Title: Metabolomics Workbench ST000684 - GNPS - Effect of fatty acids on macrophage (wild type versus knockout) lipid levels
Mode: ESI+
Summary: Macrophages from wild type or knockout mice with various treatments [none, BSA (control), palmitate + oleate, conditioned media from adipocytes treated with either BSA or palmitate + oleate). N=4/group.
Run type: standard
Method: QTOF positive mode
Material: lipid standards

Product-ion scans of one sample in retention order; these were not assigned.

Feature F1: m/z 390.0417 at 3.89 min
<peaks>
* 111.042 ... 8
* 129.054 ... 20
* 130.058 ... 13
* 149.022 ... 20
* 261.196 ... 8
* 311.292 ... 10
* 349.058 ... 9
* 355.246 ... 12
* 355.284 ... 38
* 373.322 ... 100
</peaks>

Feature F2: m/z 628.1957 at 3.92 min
<peaks>
* 223.062 ... 25
* 266.998 ... 20
* 281.050 ... 19
* 341.018 ... 17
* 355.070 ... 90
* 371.101 ... 100
* 429.088 ... 15
* 445.120 ... 29
* 593.159 ... 8
* 628.190 ... 90
</peaks>

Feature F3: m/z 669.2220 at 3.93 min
<peaks>
* 59.062 ... 14
* 279.097 ... 3
* 391.346 ... 1
* 413.263 ... 3
* 413.283 ... 1
* 523.378 ... 1
* 607.012 ... 2
* 652.439 ... 1
* 652.510 ... 2
* 669.221 ... 100
</peaks>

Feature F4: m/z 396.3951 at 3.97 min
<peaks>
* 59.062 ... 98
* 338.340 ... 4
* 396.395 ... 100
</peaks>

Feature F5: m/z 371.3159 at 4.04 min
<peaks>
* 59.063 ... 49
* 101.061 ... 11
* 111.044 ... 20
* 129.054 ... 55
* 147.064 ... 17
* 241.179 ... 17
* 259.188 ... 15
* 268.981 ... 12
* 354.348 ... 7
* 371.316 ... 100
</peaks>

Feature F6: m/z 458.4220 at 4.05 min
<peaks>
* 88.112 ... 100
* 285.162 ... 33
* 286.176 ... 18
* 315.190 ... 15
* 397.295 ... 28
* 398.295 ... 99
* 398.313 ... 24
* 423.240 ... 15
* 441.323 ... 29
* 441.391 ... 17
</peaks>

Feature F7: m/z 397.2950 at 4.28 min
<peaks>
* 59.063 ... 16
* 60.063 ... 2
* 119.027 ... 2
* 155.031 ... 11
* 173.041 ... 12
* 285.167 ... 14
* 303.303 ... 1
* 338.341 ... 16
* 379.297 ... 2
* 397.294 ... 100
</peaks>

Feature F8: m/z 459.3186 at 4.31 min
<peaks>
* 69.046 ... 88
* 88.112 ... 19
* 149.023 ... 6
* 301.141 ... 74
* 391.281 ... 12
* 398.290 ... 9
* 399.276 ... 4
* 399.299 ... 16
* 442.333 ... 17
* 459.319 ... 100
</peaks>

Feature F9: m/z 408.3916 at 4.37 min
<peaks>
* 113.132 ... 3
* 149.023 ... 100
* 167.033 ... 15
* 261.148 ... 4
* 279.159 ... 10
* 391.285 ... 60
</peaks>

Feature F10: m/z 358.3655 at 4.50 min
<peaks>
* 229.040 ... 3
* 256.965 ... 12
* 340.357 ... 5
* 341.093 ... 58
* 341.186 ... 2
* 341.267 ... 2
* 341.349 ... 2
* 358.368 ... 100
</peaks>

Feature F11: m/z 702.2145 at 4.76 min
<peaks>
* 223.063 ... 10
* 266.999 ... 8
* 281.051 ... 13
* 341.017 ... 20
* 355.070 ... 47
* 371.101 ... 49
* 429.089 ... 36
* 445.118 ... 39
* 667.177 ... 12
* 702.215 ... 100
</peaks>

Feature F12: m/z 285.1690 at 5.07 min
<peaks>
* 142.086 ... 5
* 155.030 ... 22
* 165.005 ... 9
* 181.012 ... 8
* 201.126 ... 6
* 226.994 ... 3
* 229.103 ... 10
* 243.135 ... 2
* 268.130 ... 2
* 285.168 ... 100
</peaks>

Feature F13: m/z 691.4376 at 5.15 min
<peaks>
* 301.140 ... 32
* 413.266 ... 100
</peaks>

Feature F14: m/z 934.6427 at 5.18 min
<peaks>
* 471.237 ... 5
* 527.299 ... 9
* 581.238 ... 5
* 637.299 ... 7
* 675.351 ... 5
* 693.362 ... 11
* 731.418 ... 8
* 749.424 ... 21
* 805.487 ... 7
* 934.640 ... 100
</peaks>

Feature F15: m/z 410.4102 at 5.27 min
<peaks>
* 59.062 ... 38
* 132.138 ... 23
* 149.022 ... 55
* 150.026 ... 54
* 151.028 ... 30
* 168.036 ... 7
* 169.038 ... 7
* 281.165 ... 7
* 393.292 ... 89
* 410.409 ... 100
</peaks>

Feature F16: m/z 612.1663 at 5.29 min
<peaks>
* 207.031 ... 12
* 223.064 ... 25
* 267.000 ... 6
* 281.050 ... 100
* 297.083 ... 58
* 299.059 ... 7
* 355.069 ... 66
* 373.084 ... 7
* 595.144 ... 28
* 612.162 ... 79
</peaks>

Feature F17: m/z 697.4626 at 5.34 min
<peaks>
* 307.109 ... 4
* 363.172 ... 21
* 419.233 ... 19
* 475.296 ... 36
* 580.532 ... 2
* 582.542 ... 6
* 624.391 ... 3
* 679.448 ... 7
* 680.452 ... 7
* 697.456 ... 100
</peaks>

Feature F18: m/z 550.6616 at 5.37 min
<peaks>
* 59.062 ... 14
* 157.118 ... 2
* 165.089 ... 3
* 193.083 ... 2
* 317.097 ... 2
* 488.822 ... 1
* 490.879 ... 2
* 532.496 ... 3
* 532.800 ... 1
* 550.661 ... 100
</peaks>

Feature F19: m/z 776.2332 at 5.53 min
<peaks>
* 266.999 ... 5
* 281.050 ... 16
* 341.018 ... 13
* 355.070 ... 34
* 371.101 ... 36
* 429.088 ... 19
* 445.120 ... 21
* 503.108 ... 14
* 741.194 ... 16
* 776.234 ... 100
</peaks>

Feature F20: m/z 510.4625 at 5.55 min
<peaks>
* 59.063 ... 17
* 182.117 ... 1
* 184.075 ... 1
* 452.406 ... 2
* 469.331 ... 5
* 492.341 ... 1
* 492.373 ... 2
* 493.377 ... 2
* 493.417 ... 2
* 510.465 ... 100
</peaks>

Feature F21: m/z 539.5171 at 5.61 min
<peaks>
* 59.062 ... 15
* 88.112 ... 38
* 149.095 ... 4
* 191.106 ... 6
* 206.112 ... 4
* 252.120 ... 6
* 261.110 ... 16
* 452.412 ... 7
* 522.415 ... 43
* 539.513 ... 100
</peaks>

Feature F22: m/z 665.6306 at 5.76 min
<peaks>
* 59.062 ... 5
* 210.184 ... 3
* 227.208 ... 1
* 530.498 ... 1
* 547.518 ... 32
* 630.523 ... 1
* 630.567 ... 1
* 648.492 ... 1
* 648.556 ... 1
* 665.631 ... 100
</peaks>

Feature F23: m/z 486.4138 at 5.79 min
<peaks>
* 57.073 ... 5
* 71.086 ... 7
* 85.101 ... 6
* 88.114 ... 6
* 183.211 ... 4
* 199.095 ... 14
* 253.289 ... 36
* 353.305 ... 32
* 469.390 ... 91
* 486.420 ... 100
</peaks>

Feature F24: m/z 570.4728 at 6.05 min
<peaks>
* 119.085 ... 7
* 195.101 ... 9
* 213.111 ... 6
* 223.097 ... 23
* 241.106 ... 16
* 493.390 ... 62
* 510.417 ... 6
* 535.439 ... 43
* 553.421 ... 5
* 570.470 ... 100
</peaks>

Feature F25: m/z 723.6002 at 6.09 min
<peaks>
* 510.519 ... 1
* 534.525 ... 1
* 540.529 ... 12
* 664.525 ... 25
* 723.599 ... 100
</peaks>

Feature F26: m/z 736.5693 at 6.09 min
<peaks>
* 294.280 ... 2
* 469.803 ... 2
* 516.514 ... 6
* 517.524 ... 1
* 534.527 ... 8
* 535.527 ... 1
* 696.479 ... 2
* 707.024 ... 6
* 707.533 ... 3
* 736.563 ... 100
</peaks>

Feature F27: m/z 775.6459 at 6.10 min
<peaks>
* 184.073 ... 22
* 717.591 ... 100
* 775.646 ... 16
</peaks>

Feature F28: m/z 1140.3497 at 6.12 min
<peaks>
* 556.503 ... 3
* 680.498 ... 15
* 681.513 ... 4
* 739.570 ... 100
* 740.576 ... 27
* 1109.366 ... 3
* 1140.360 ... 57
</peaks>

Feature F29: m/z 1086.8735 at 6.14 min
<peaks>
* 184.071 ... 16
* 556.507 ... 4
* 680.498 ... 13
* 681.516 ... 4
* 717.594 ... 100
* 718.590 ... 19
* 739.570 ... 84
* 740.573 ... 27
* 1086.863 ... 46
</peaks>

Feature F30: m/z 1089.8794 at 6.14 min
<peaks>
* 556.507 ... 9
* 664.516 ... 4
* 680.495 ... 16
* 681.509 ... 7
* 717.595 ... 5
* 723.596 ... 35
* 724.611 ... 4
* 739.575 ... 100
* 740.581 ... 31
* 1089.875 ... 55
</peaks>

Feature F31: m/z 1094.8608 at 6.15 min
<peaks>
* 680.484 ... 5
* 736.569 ... 14
* 737.046 ... 3
* 739.562 ... 9
* 739.605 ... 4
* 740.560 ... 3
* 740.575 ... 3
* 1035.482 ... 4
* 1035.541 ... 4
* 1094.861 ... 100
</peaks>

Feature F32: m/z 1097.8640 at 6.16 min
<peaks>
* 556.496 ... 7
* 680.485 ... 12
* 739.573 ... 100
* 740.583 ... 24
* 1097.860 ... 32
</peaks>

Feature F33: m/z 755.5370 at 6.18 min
<peaks>
* 365.134 ... 3
* 458.240 ... 2
* 517.313 ... 2
* 565.523 ... 5
* 566.522 ... 39
* 696.479 ... 13
* 738.534 ... 5
* 755.544 ... 100
</peaks>

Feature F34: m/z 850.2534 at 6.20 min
<peaks>
* 266.998 ... 5
* 281.050 ... 10
* 341.018 ... 11
* 355.070 ... 39
* 371.101 ... 30
* 429.087 ... 17
* 445.119 ... 19
* 503.106 ... 6
* 815.215 ... 17
* 850.252 ... 100
</peaks>

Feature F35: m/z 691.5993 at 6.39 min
<peaks>
* 301.140 ... 31
* 413.264 ... 100
* 691.598 ... 21
</peaks>

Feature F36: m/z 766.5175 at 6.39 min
<peaks>
* 292.227 ... 5
* 579.533 ... 15
* 580.539 ... 21
* 581.542 ... 100
</peaks>

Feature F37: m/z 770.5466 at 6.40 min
<peaks>
* 579.534 ... 16
* 580.537 ... 21
* 581.540 ... 100
* 753.554 ... 12
</peaks>

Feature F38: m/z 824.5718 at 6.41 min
<peaks>
* 74.097 ... 18
* 292.227 ... 30
* 554.205 ... 15
* 579.533 ... 94
* 766.503 ... 62
* 766.527 ... 100
* 805.908 ... 7
* 807.421 ... 5
* 807.453 ... 10
* 821.920 ... 9
</peaks>

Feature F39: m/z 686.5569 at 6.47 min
<peaks>
* 149.022 ... 25
* 167.034 ... 6
* 205.085 ... 8
* 279.159 ... 29
* 391.282 ... 100
* 413.290 ... 7
* 441.322 ... 8
* 523.470 ... 27
* 537.488 ... 6
* 686.560 ... 36
</peaks>

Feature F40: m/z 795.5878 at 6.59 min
<peaks>
* 579.537 ... 100
* 737.503 ... 5
* 778.560 ... 18
* 795.600 ... 37
</peaks>

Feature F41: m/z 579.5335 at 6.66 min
<peaks>
* 301.141 ... 100
* 579.534 ... 52
</peaks>

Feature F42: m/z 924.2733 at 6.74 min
<peaks>
* 281.050 ... 8
* 341.017 ... 11
* 355.070 ... 30
* 371.101 ... 30
* 429.088 ... 27
* 445.120 ... 19
* 503.105 ... 5
* 519.136 ... 4
* 889.234 ... 18
* 924.271 ... 100
</peaks>

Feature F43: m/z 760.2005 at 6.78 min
<peaks>
* 223.061 ... 5
* 266.998 ... 7
* 281.052 ... 9
* 341.017 ... 5
* 355.070 ... 40
* 371.100 ... 47
* 429.087 ... 13
* 445.122 ... 7
* 447.107 ... 4
* 760.205 ... 100
</peaks>

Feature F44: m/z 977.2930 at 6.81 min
<peaks>
* 69.048 ... 4
* 71.062 ... 3
* 853.658 ... 2
* 895.386 ... 2
* 915.344 ... 3
* 917.419 ... 2
* 917.444 ... 2
* 917.476 ... 1
* 933.549 ... 2
* 977.293 ... 100
</peaks>

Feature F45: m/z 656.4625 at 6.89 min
<peaks>
* 266.174 ... 10
* 281.016 ... 11
* 309.046 ... 33
* 467.375 ... 7
* 549.294 ... 7
* 579.333 ... 8
* 591.374 ... 46
* 621.420 ... 19
* 639.429 ... 10
* 656.465 ... 100
</peaks>

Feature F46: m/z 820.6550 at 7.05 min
<peaks>
* 184.072 ... 11
* 762.602 ... 100
* 820.657 ... 20
</peaks>

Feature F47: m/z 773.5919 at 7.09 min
<peaks>
* 184.068 ... 10
* 184.076 ... 22
* 413.261 ... 23
* 574.501 ... 27
* 579.547 ... 16
* 601.537 ... 8
* 725.505 ... 28
* 762.572 ... 15
* 762.602 ... 100
* 762.653 ... 10
</peaks>

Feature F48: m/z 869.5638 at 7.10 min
<peaks>
* 574.502 ... 3
* 590.483 ... 2
* 591.485 ... 6
* 591.504 ... 7
* 601.522 ... 5
* 725.505 ... 11
* 784.580 ... 61
* 809.442 ... 2
* 809.514 ... 3
* 869.565 ... 100
</peaks>

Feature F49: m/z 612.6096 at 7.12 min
<peaks>
* 59.062 ... 100
* 60.065 ... 16
* 264.271 ... 24
* 265.275 ... 16
* 517.518 ... 9
* 535.528 ... 93
* 536.532 ... 27
* 553.542 ... 25
* 577.514 ... 21
* 595.520 ... 11
</peaks>

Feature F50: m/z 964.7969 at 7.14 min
<peaks>
* 413.266 ... 19
* 574.518 ... 100
* 964.798 ... 52
</peaks>

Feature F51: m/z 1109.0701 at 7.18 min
<peaks>
* 557.544 ... 69
* 558.543 ... 6
* 579.538 ... 4
* 1109.074 ... 100
</peaks>

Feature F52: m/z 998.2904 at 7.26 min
<peaks>
* 281.051 ... 7
* 341.017 ... 7
* 355.070 ... 18
* 371.101 ... 20
* 429.089 ... 16
* 445.120 ... 14
* 503.108 ... 8
* 519.140 ... 2
* 963.253 ... 14
* 998.293 ... 100
</peaks>

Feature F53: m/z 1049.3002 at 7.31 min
<peaks>
* 69.043 ... 3
* 964.419 ... 10
* 986.473 ... 3
* 989.355 ... 6
* 989.371 ... 4
* 989.522 ... 8
* 989.798 ... 3
* 1019.343 ... 3
* 1040.147 ... 3
* 1049.303 ... 100
</peaks>

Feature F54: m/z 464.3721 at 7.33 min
<peaks>
* 74.098 ... 62
* 88.112 ... 2
* 102.130 ... 2
* 171.137 ... 4
* 343.012 ... 3
* 382.402 ... 14
* 417.323 ... 3
* 446.275 ... 2
* 447.119 ... 6
* 464.374 ... 100
</peaks>

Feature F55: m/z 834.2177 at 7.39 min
<peaks>
* 223.062 ... 3
* 266.998 ... 4
* 281.049 ... 7
* 297.083 ... 2
* 341.018 ... 6
* 355.071 ... 23
* 371.102 ... 24
* 429.087 ... 9
* 445.118 ... 12
* 834.222 ... 100
</peaks>

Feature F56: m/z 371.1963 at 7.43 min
<peaks>
* 59.063 ... 74
* 111.044 ... 10
* 129.053 ... 28
* 147.064 ... 10
* 166.952 ... 22
* 241.175 ... 9
* 259.189 ... 12
* 268.977 ... 52
* 285.167 ... 8
* 371.198 ... 100
</peaks>

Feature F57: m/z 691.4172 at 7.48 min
<peaks>
* 301.141 ... 30
* 413.266 ... 100
* 691.421 ... 32
</peaks>

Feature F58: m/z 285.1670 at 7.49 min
<peaks>
* 149.020 ... 3
* 155.029 ... 22
* 163.076 ... 2
* 165.001 ... 10
* 173.046 ... 4
* 181.011 ... 9
* 184.094 ... 4
* 200.963 ... 2
* 229.098 ... 21
* 285.164 ... 100
</peaks>

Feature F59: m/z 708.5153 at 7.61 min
<peaks>
* 439.197 ... 4
* 495.268 ... 24
* 551.297 ... 4
* 551.330 ... 28
* 607.391 ... 45
* 663.452 ... 100
</peaks>

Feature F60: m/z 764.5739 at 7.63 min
<peaks>
* 102.128 ... 14
* 579.534 ... 41
* 663.455 ... 4
* 764.570 ... 100
</peaks>

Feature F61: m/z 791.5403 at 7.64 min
<peaks>
* 87.055 ... 13
* 129.101 ... 43
* 184.071 ... 19
* 185.081 ... 4
* 685.431 ... 3
* 789.018 ... 2
* 791.551 ... 100
</peaks>

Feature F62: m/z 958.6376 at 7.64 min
<peaks>
* 551.326 ... 6
* 607.387 ... 12
* 663.450 ... 100
* 680.478 ... 19
</peaks>

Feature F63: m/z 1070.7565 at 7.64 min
<peaks>
* 551.337 ... 5
* 607.390 ... 11
* 663.453 ... 100
* 680.478 ... 27
* 1070.766 ... 20
</peaks>

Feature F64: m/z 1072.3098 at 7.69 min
<peaks>
* 281.051 ... 6
* 341.018 ... 6
* 355.070 ... 20
* 371.101 ... 18
* 429.088 ... 14
* 445.120 ... 13
* 503.107 ... 6
* 519.138 ... 3
* 1037.272 ... 14
* 1072.309 ... 100
</peaks>

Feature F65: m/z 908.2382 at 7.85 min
<peaks>
* 266.997 ... 2
* 281.050 ... 6
* 297.081 ... 2
* 341.020 ... 6
* 355.069 ... 17
* 371.101 ... 18
* 429.089 ... 9
* 445.121 ... 13
* 519.139 ... 3
* 908.239 ... 100
</peaks>

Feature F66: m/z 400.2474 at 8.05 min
<peaks>
* 88.113 ... 100
* 300.161 ... 4
* 339.930 ... 4
* 339.981 ... 6
* 340.359 ... 20
* 358.953 ... 5
* 365.336 ... 9
* 382.300 ... 4
* 383.352 ... 3
* 400.252 ... 56
</peaks>

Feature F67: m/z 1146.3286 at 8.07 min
<peaks>
* 281.051 ... 4
* 341.018 ... 4
* 355.070 ... 14
* 371.102 ... 13
* 429.089 ... 12
* 445.120 ... 10
* 503.106 ... 4
* 519.139 ... 2
* 1111.292 ... 13
* 1146.329 ... 100
</peaks>

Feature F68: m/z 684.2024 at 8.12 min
<peaks>
* 147.065 ... 1
* 207.032 ... 2
* 221.084 ... 4
* 266.998 ... 2
* 281.050 ... 3
* 341.018 ... 16
* 355.071 ... 10
* 400.986 ... 2
* 429.089 ... 25
* 684.205 ... 100
</peaks>

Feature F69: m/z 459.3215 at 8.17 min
<peaks>
* 69.046 ... 44
* 88.114 ... 5
* 149.024 ... 4
* 301.141 ... 100
* 315.179 ... 3
* 391.282 ... 4
* 398.286 ... 6
* 399.300 ... 11
* 442.333 ... 16
</peaks>

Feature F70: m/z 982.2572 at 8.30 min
<peaks>
* 266.997 ... 2
* 281.050 ... 4
* 341.017 ... 4
* 355.069 ... 14
* 371.101 ... 16
* 429.088 ... 8
* 445.118 ... 11
* 503.107 ... 2
* 519.138 ... 3
* 982.258 ... 100
</peaks>

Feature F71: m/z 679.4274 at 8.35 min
<peaks>
* 399.117 ... 4
* 455.182 ... 11
* 511.242 ... 76
* 567.306 ... 34
* 581.541 ... 2
* 623.368 ... 34
* 679.431 ... 100
</peaks>

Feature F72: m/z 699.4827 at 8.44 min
<peaks>
* 579.534 ... 71
* 601.517 ... 100
</peaks>

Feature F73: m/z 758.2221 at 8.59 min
<peaks>
* 147.064 ... 2
* 207.031 ... 1
* 221.083 ... 3
* 281.050 ... 15
* 341.017 ... 7
* 355.069 ... 5
* 415.036 ... 5
* 429.086 ... 9
* 503.107 ... 12
* 758.223 ... 100
</peaks>

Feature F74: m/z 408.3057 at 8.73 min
<peaks>
* 113.131 ... 3
* 149.022 ... 100
* 167.033 ... 14
* 261.149 ... 4
* 279.159 ... 10
* 391.284 ... 65
</peaks>

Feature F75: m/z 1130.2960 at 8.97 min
<peaks>
* 266.997 ... 1
* 281.051 ... 3
* 341.018 ... 3
* 355.069 ... 10
* 371.101 ... 14
* 429.089 ... 7
* 445.119 ... 10
* 503.109 ... 2
* 519.136 ... 2
* 1130.299 ... 100
</peaks>

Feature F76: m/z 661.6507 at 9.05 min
<peaks>
* 346.337 ... 6
* 360.353 ... 6
* 626.611 ... 100
* 661.647 ... 10
</peaks>

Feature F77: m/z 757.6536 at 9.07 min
<peaks>
* 59.064 ... 5
* 367.241 ... 4
* 429.080 ... 2
* 484.372 ... 2
* 503.106 ... 4
* 612.882 ... 2
* 613.899 ... 9
* 699.616 ... 2
* 716.439 ... 2
* 757.652 ... 100
</peaks>

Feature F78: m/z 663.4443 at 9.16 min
<peaks>
* 383.141 ... 9
* 439.204 ... 22
* 495.264 ... 85
* 551.329 ... 77
* 607.391 ... 100
</peaks>

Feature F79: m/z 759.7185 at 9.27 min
<peaks>
* 102.091 ... 46
* 102.128 ... 30
* 337.241 ... 94
* 339.243 ... 18
* 640.631 ... 100
* 696.566 ... 23
* 696.591 ... 55
* 696.631 ... 22
* 742.565 ... 21
* 759.713 ... 52
</peaks>

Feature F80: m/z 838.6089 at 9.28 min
<peaks>
* 419.243 ... 8
* 498.313 ... 3
* 680.614 ... 3
* 761.507 ... 16
* 773.541 ... 11
* 778.587 ... 85
* 791.550 ... 7
* 838.616 ... 100
</peaks>

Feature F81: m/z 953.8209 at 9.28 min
<peaks>
* 149.023 ... 6
* 205.086 ... 7
* 279.158 ... 31
* 360.352 ... 5
* 640.629 ... 100
* 658.645 ... 4
* 675.667 ... 36
* 893.594 ... 4
* 953.807 ... 5
</peaks>

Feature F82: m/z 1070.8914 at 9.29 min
<peaks>
* 413.266 ... 88
* 680.622 ... 100
* 1070.898 ... 82
</peaks>

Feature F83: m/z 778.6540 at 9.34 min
<peaks>
* 193.015 ... 3
* 221.047 ... 18
* 461.293 ... 7
* 473.330 ... 29
* 489.330 ... 3
* 713.573 ... 3
* 725.612 ... 13
* 743.625 ... 100
* 761.636 ... 13
* 778.661 ... 82
</peaks>

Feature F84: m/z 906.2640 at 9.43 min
<peaks>
* 207.030 ... 1
* 221.083 ... 3
* 281.049 ... 3
* 295.102 ... 1
* 341.017 ... 4
* 355.069 ... 10
* 429.089 ... 15
* 503.107 ... 2
* 889.233 ... 1
* 906.261 ... 100
</peaks>

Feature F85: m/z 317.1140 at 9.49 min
<peaks>
* 88.112 ... 4
* 102.087 ... 3
* 128.954 ... 4
* 256.967 ... 27
* 257.034 ... 3
* 258.985 ... 3
* 264.237 ... 5
* 282.121 ... 3
* 298.887 ... 6
* 317.114 ... 100
</peaks>

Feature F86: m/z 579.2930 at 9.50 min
<peaks>
* 301.141 ... 100
* 579.293 ... 17
</peaks>

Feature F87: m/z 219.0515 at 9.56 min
<peaks>
* 54.988 ... 5
* 98.975 ... 100
* 158.996 ... 16
* 159.032 ... 42
* 203.142 ... 6
* 219.054 ... 3
</peaks>

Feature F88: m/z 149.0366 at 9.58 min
<peaks>
* 65.040 ... 97
* 93.034 ... 56
* 121.028 ... 100
</peaks>

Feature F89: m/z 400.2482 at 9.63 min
<peaks>
* 88.112 ... 100
* 238.951 ... 3
* 279.939 ... 3
* 311.288 ... 7
* 339.940 ... 5
* 340.034 ... 3
* 340.366 ... 6
* 341.083 ... 4
* 382.315 ... 5
* 400.250 ... 66
</peaks>

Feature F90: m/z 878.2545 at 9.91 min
<peaks>
* 266.998 ... 16
* 281.050 ... 39
* 297.083 ... 16
* 341.017 ... 33
* 355.069 ... 100
* 371.101 ... 94
* 429.089 ... 49
* 445.121 ... 43
* 503.104 ... 13
* 878.257 ... 94
</peaks>

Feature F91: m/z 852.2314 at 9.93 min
<peaks>
* 547.768 ... 24
* 548.774 ... 22
* 549.780 ... 10
* 579.534 ... 3
* 611.878 ... 17
* 612.890 ... 11
* 801.632 ... 8
* 817.666 ... 12
* 835.681 ... 3
* 852.229 ... 100
</peaks>

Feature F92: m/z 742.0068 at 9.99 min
<peaks>
* 576.848 ... 1
* 577.853 ... 26
* 659.933 ... 11
* 742.010 ... 100
</peaks>

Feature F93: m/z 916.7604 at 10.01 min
<peaks>
* 281.051 ... 18
* 341.018 ... 13
* 355.069 ... 43
* 356.071 ... 19
* 357.068 ... 13
* 371.101 ... 41
* 372.101 ... 19
* 429.088 ... 17
* 445.121 ... 19
* 916.765 ... 100
</peaks>

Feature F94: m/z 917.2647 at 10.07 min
<peaks>
* 281.050 ... 15
* 355.070 ... 31
* 356.069 ... 17
* 357.068 ... 13
* 371.102 ... 30
* 372.101 ... 16
* 373.100 ... 14
* 445.121 ... 13
* 857.709 ... 17
* 917.263 ... 100
</peaks>

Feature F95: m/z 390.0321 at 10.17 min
<peaks>
* 149.024 ... 89
* 256.268 ... 54
* 263.235 ... 58
* 276.896 ... 100
* 294.902 ... 85
* 307.218 ... 72
* 329.867 ... 61
* 329.908 ... 68
* 329.962 ... 82
* 355.292 ... 99
</peaks>

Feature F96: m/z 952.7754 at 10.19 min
<peaks>
* 281.054 ... 31
* 341.016 ... 24
* 355.070 ... 65
* 356.071 ... 22
* 371.099 ... 79
* 429.089 ... 40
* 445.125 ... 35
* 621.298 ... 39
* 845.548 ... 100
* 905.649 ... 22
</peaks>

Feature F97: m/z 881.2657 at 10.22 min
<peaks>
* 576.804 ... 13
* 577.811 ... 15
* 578.815 ... 11
* 579.820 ... 7
* 580.831 ... 5
* 608.859 ... 8
* 609.867 ... 7
* 610.873 ... 7
* 611.883 ... 5
* 881.266 ... 100
</peaks>

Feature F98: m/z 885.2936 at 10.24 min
<peaks>
* 579.820 ... 2
* 580.826 ... 33
* 581.837 ... 17
* 582.841 ... 1
* 611.877 ... 1
* 612.885 ... 16
* 613.892 ... 9
* 885.290 ... 100
</peaks>

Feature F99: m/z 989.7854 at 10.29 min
<peaks>
* 281.049 ... 17
* 341.018 ... 14
* 355.070 ... 46
* 356.068 ... 13
* 371.101 ... 50
* 372.099 ... 12
* 429.089 ... 24
* 445.120 ... 21
* 446.119 ... 10
* 989.784 ... 100
</peaks>

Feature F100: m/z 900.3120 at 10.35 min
<peaks>
* 594.859 ... 1
* 595.852 ... 22
* 596.857 ... 20
* 597.862 ... 8
* 601.518 ... 2
* 610.879 ... 1
* 611.881 ... 11
* 612.889 ... 10
* 613.893 ... 3
* 900.314 ... 100
</peaks>
